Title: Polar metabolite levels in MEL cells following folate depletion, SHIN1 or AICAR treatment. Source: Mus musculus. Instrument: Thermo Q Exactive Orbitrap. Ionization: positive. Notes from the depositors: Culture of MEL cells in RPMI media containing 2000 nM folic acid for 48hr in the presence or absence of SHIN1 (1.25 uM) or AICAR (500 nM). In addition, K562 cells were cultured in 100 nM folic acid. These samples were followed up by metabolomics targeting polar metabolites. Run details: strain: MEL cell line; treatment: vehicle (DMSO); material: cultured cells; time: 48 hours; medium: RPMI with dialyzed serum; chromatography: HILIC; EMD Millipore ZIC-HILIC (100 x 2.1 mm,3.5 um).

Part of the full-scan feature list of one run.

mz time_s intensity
317.083 587 1.3e6
184.140 587 1.3e6
425.045 587 1.0e6
171.077 587 8.8e5
322.018 587 2.9e5
433.204 587 2.3e5
421.112 587 2.3e5
107.066 587 2.2e5
222.030 590 1.6e6
353.109 590 1.3e6
148.052 590 9.8e5
184.060 590 9.4e5
131.034 590 7.6e5
184.055 590 6.3e5
211.056 590 5.5e5
131.047 590 4.8e5
85.028 590 4.0e5
333.061 590 4.0e5
176.103 590 3.5e5
375.091 590 3.0e5
295.114 590 2.9e5
480.114 590 2.9e5
153.071 590 2.6e5
297.588 590 2.5e5
500.149 590 2.3e5
353.097 591 2.5e5
98.984 592 8.5e5
389.122 593 1.1e6
395.161 594 1.8e6
184.008 594 1.5e6
86.096 594 7.1e5
184.092 594 6.8e5
410.093 594 2.9e5
265.080 594 2.9e5
366.025 594 2.7e5
304.060 594 2.7e5
184.085 597 1.7e6
263.050 597 7.2e5
427.120 597 5.7e5
336.140 597 5.2e5
284.033 597 4.3e5
286.069 597 4.0e5
82.014 597 2.7e5
392.083 597 2.3e5
340.028 599 1.5e6
345.106 599 5.1e5
560.080 599 4.8e5
263.087 600 1.4e6
358.122 600 4.3e5
88.039 601 1.1e6
398.083 601 1.0e6
274.069 601 8.0e5
116.034 601 7.7e5
184.088 601 6.0e5
280.103 601 5.3e5
152.072 601 4.9e5
435.100 601 4.2e5
184.097 601 4.0e5
74.024 601 3.8e5
371.119 601 3.3e5
346.075 601 2.4e5
214.084 601 2.4e5
166.063 603 9.0e5
339.121 603 6.5e5
324.093 603 6.3e5
360.150 603 4.5e5
306.082 603 3.9e5
192.068 603 3.9e5
210.035 603 3.5e5
147.169 603 3.4e5
271.104 603 2.7e5
219.098 603 2.6e5
125.071 603 2.5e5
361.103 603 2.4e5
175.072 606 1.2e6
166.078 606 1.2e6
365.105 606 9.6e5
166.077 606 8.1e5
511.117 606 4.1e5
450.118 607 3.8e5
277.151 608 1.6e6
450.019 608 5.8e5
291.130 608 2.5e5
287.159 609 3.7e5
489.115 610 1.1e6
205.082 610 8.8e5
175.024 610 4.8e5
256.095 610 4.5e5
361.052 610 4.5e5
269.049 610 3.5e5
166.128 610 3.3e5
491.033 610 3.1e5
348.070 610 3.0e5
273.120 610 2.6e5
144.982 610 2.5e5
192.033 610 2.3e5
259.093 613 1.6e6
270.045 613 1.3e6
773.153 613 1.3e6
215.016 613 7.8e5
167.068 613 7.2e5
508.188 613 5.6e5
377.159 613 3.9e5
631.075 613 2.9e5
574.145 613 2.8e5
310.113 613 2.4e5
343.124 613 2.2e5
315.059 614 3.0e5
166.079 615 1.0e6
625.116 615 7.5e5
262.071 615 5.7e5
166.082 615 3.7e5
166.014 615 3.6e5
262.567 615 2.6e5
422.036 616 6.8e5
138.055 617 1.9e6
630.072 617 1.2e6
144.066 617 5.1e5
168.066 617 4.1e5
652.053 617 3.3e5
260.053 620 1.9e6
615.155 620 1.3e6
324.059 620 1.2e6
405.010 620 8.0e5
302.087 620 6.3e5
184.082 620 4.3e5
292.103 620 4.1e5
164.128 620 4.1e5
274.092 620 4.0e5
205.046 620 3.2e5
336.093 620 3.1e5
112.051 620 3.0e5
224.077 620 2.9e5
126.055 620 2.4e5
335.109 620 2.4e5
119.090 620 2.3e5
356.130 621 3.3e5
231.061 622 6.0e5
201.051 622 5.9e5
235.093 622 4.9e5
215.067 622 4.1e5
282.035 622 2.9e5
215.055 622 2.6e5
323.109 622 2.4e5
169.134 622 2.3e5
177.051 624 2.0e6
276.119 624 7.2e5
233.066 624 5.6e5
239.067 624 2.5e5
191.067 626 1.9e6
155.045 626 5.6e5
216.051 626 4.8e5
241.031 626 4.7e5
192.087 626 2.4e5
213.048 629 9.7e5
258.120 629 4.5e5
127.050 629 3.4e5
271.028 629 3.3e5
207.098 629 3.0e5
187.072 631 4.2e5
868.139 631 3.0e5
206.066 631 2.3e5
234.077 633 9.9e5
349.055 633 9.7e5
257.234 633 6.3e5
193.082 633 3.6e5
227.067 633 3.6e5
137.046 633 3.5e5
411.067 633 3.5e5
221.113 633 2.6e5
232.141 633 2.3e5
260.197 637 7.4e5
262.104 638 7.2e5
221.077 638 6.4e5
265.103 638 5.6e5
204.051 638 3.4e5
400.146 639 3.2e5
422.976 641 2.2e5
338.077 643 1.8e6
257.077 643 1.0e6
226.180 643 4.9e5
128.034 643 4.9e5
222.983 643 4.7e5
174.040 643 3.7e5
236.077 643 3.0e5
207.062 643 3.0e5
231.061 643 3.0e5
268.104 643 2.8e5
86.060 643 2.7e5
215.049 643 2.5e5
349.088 643 2.4e5
283.019 644 2.9e5
264.071 644 2.3e5
149.056 645 1.8e6
187.035 645 1.3e6
344.119 645 8.7e5
190.108 645 7.3e5
349.074 645 7.0e5
150.998 645 5.8e5
243.027 645 5.4e5
